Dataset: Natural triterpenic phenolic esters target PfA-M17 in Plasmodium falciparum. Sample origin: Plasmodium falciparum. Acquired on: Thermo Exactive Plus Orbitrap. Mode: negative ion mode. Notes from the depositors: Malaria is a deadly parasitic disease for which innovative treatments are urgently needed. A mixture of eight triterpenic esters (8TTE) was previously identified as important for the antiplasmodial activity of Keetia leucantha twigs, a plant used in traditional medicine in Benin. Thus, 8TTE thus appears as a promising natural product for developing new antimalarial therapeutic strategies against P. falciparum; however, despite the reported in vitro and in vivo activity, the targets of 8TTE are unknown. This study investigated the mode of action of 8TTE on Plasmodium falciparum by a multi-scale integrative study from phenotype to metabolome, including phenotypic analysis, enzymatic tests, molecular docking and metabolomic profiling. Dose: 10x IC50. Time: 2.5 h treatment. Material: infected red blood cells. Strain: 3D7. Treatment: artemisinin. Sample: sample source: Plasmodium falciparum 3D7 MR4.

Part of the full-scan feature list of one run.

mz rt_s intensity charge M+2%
168.943 488 3.6e5 - -
247.092 492 7.7e5 1 4
325.114 492 1.1e6 1 -
141.013 492 3.6e5 - -
265.049 492 3.5e5 - -
211.073 495 2.2e6 1 34
195.042 495 1.8e6 - -
116.972 495 2.7e6 - -
194.094 495 1.8e6 1 33
219.086 500 2.0e6 - -
127.001 502 2.1e6 - -
203.082 502 2.1e6 1 -
104.043 505 3.5e5 - -
328.057 506 3.5e6 1 5
404.051 506 3.5e5 - -
89.024 507 2.9e6 - -
121.031 507 5.7e5 - -
228.159 509 5.4e5 1 -
141.012 511 3.5e5 - -
116.972 515 1.5e6 - -
171.027 515 1.4e6 - -
259.021 515 1.0e6 1 -
305.021 515 6.5e5 - -
127.001 515 2.3e6 1 -
178.972 515 2.0e6 - -
155.001 515 1.6e6 - -
156.990 515 1.3e6 - -
150.055 515 6.5e5 - -
209.003 515 4.7e5 - -
289.212 515 4.6e5 - -
267.045 515 4.2e5 - -
216.159 516 7.5e5 - -
158.081 516 6.1e5 - -
289.032 518 4.1e5 - -
141.013 518 3.6e5 - -
127.001 519 2.2e6 - -
96.969 522 3.3e6 - -
299.004 522 4.7e5 - -
89.024 522 2.3e6 - -
158.118 524 3.1e6 - -
96.969 525 3.2e6 - -
158.118 528 3.4e6 - -
89.024 528 2.2e6 - -
127.001 528 2.0e6 - -
155.001 528 1.5e6 - -
174.112 529 3.9e5 - -
276.216 529 3.6e5 - -
96.969 529 2.7e6 - -
219.086 531 3.2e6 - -
100.040 531 1.2e6 - -
169.047 531 1.4e6 - -
130.050 531 3.7e5 - -
184.001 532 1.8e6 1 -
155.032 532 8.5e5 - -
230.175 532 5.8e5 - -
99.006 532 1.2e6 - -
214.180 533 2.2e6 - -
127.001 533 2.0e6 - -
155.001 534 1.5e6 - -
158.118 535 3.9e6 1 -
219.086 535 3.0e6 1 -
181.008 535 1.4e6 - -
169.047 535 1.4e6 - -
100.040 535 1.1e6 - -
141.091 535 6.5e5 - -
115.039 535 4.1e5 - -
94.980 535 3.7e5 - -
200.165 535 2.8e6 1 -
214.180 535 2.5e6 1 -
113.021 535 6.1e5 - -
141.013 535 3.5e5 - -
146.965 538 2.3e6 - -
96.969 538 1.6e6 - -
124.983 538 8.3e5 - -
119.946 539 3.6e5 - -
188.017 539 1.7e6 - -
174.001 539 3.9e5 - -
181.946 539 3.5e5 - -
143.991 540 3.5e6 - -
225.993 541 4.6e5 - -
142.020 542 4.6e5 - -
143.991 542 3.6e6 1 -
103.040 542 2.5e6 - -
97.965 542 4.0e5 - -
159.964 542 3.7e5 - -
326.192 542 3.6e5 1 -
161.913 542 3.5e5 - -
155.009 544 4.1e5 1 -
99.006 547 9.0e5 - -
127.001 548 1.4e6 - -
142.019 550 1.1e6 - -
116.972 550 4.6e5 - -
195.042 550 4.4e5 - -
249.054 550 1.3e6 1 -
99.006 550 1.1e6 - -
305.021 550 3.9e5 - -
194.094 551 6.4e5 - -
211.073 551 4.6e5 - -
159.065 553 1.3e6 1 -
156.990 553 1.1e6 - -
178.972 553 1.0e6 - -
171.027 553 7.5e5 - -
185.042 553 3.3e6 1 -
181.008 553 1.4e6 - -
100.040 554 1.2e6 - -
155.032 555 8.4e5 1 -
96.969 556 1.7e6 - -
94.980 557 4.2e5 - -
176.983 558 3.8e5 - -
141.014 559 3.9e5 - -
200.165 560 3.2e6 - -
96.969 560 1.7e6 - -
100.040 560 1.2e6 - -
99.006 560 1.2e6 1 -
113.021 560 6.7e5 - -
127.001 560 1.3e6 - -
87.008 561 1.4e6 - -
87.008 563 1.7e6 1 -
169.011 563 7.1e5 1 -
197.042 564 3.5e5 1 -
115.039 565 9.9e5 1 -
96.969 568 1.4e6 - -
100.040 569 1.3e6 1 -
96.969 570 1.4e6 - -
276.197 570 1.4e6 - -
662.601 572 5.4e5 1 -
215.183 574 2.9e6 - -
217.002 576 1.5e6 - -
223.019 576 2.1e6 - -
214.176 576 3.7e5 - -
223.019 582 2.1e6 - -
214.175 583 4.1e5 - -
200.165 586 3.2e6 - -
168.990 586 5.3e5 - -
200.165 589 3.2e6 - -
214.176 590 4.9e5 - -
214.185 592 4.5e5 - -
214.175 594 4.9e5 - -
214.185 595 4.0e5 1 -
218.138 597 3.2e6 - -
223.019 597 2.3e6 - -
214.176 598 5.6e5 - -
200.165 601 3.1e6 - -
200.165 605 3.3e6 - -
200.165 610 3.5e6 - -
145.050 610 1.2e6 1 -
214.176 612 7.0e5 - -
200.165 617 3.4e6 - -
223.019 617 2.1e6 - -
214.176 620 6.3e5 1 -
200.165 627 3.8e6 - -
217.002 628 1.8e6 - -
232.118 629 1.1e6 - -
217.002 630 1.8e6 - -
214.176 634 7.6e5 - -
282.167 634 5.7e5 - -
298.162 635 6.4e5 - -
299.005 635 3.6e5 - -
223.019 637 2.3e6 - -
217.002 637 2.0e6 - -
200.165 641 3.7e6 - -
200.165 645 3.6e6 - -
233.102 645 2.5e6 - -
232.118 646 1.5e6 - -
451.350 646 4.2e5 - -
214.177 647 1.1e6 1 -
214.185 648 6.3e5 - -
323.027 648 1.6e6 1 -
200.165 652 3.0e6 - -
218.138 652 2.7e6 - -
214.185 653 7.2e5 - -
242.175 654 9.6e5 - -
232.118 654 1.9e6 - -
277.201 657 6.3e5 - -
200.165 658 3.0e6 - -
275.201 658 1.2e6 - -
223.019 659 2.3e6 - -
217.002 659 2.0e6 - -
274.201 659 1.2e6 1 -
310.168 659 1.2e6 - -
390.284 659 1.2e6 1 -
219.086 659 1.2e6 - -
429.368 659 8.0e5 - -
123.021 659 5.6e5 - -
260.113 659 5.4e5 - -
378.186 659 4.6e5 - -
254.175 659 4.3e5 - -
202.144 659 3.6e5 - -
200.165 660 2.7e6 - -
214.185 663 6.9e5 - -
387.285 665 6.6e5 1 -
232.118 668 3.3e6 - -
388.269 668 1.4e6 - -
373.305 668 9.1e5 - -
234.105 670 1.8e6 - -
347.038 670 2.1e6 1 -
362.049 671 3.9e5 1 -
214.185 672 5.9e5 - -
223.019 673 2.1e6 - -
223.019 675 2.1e6 - -
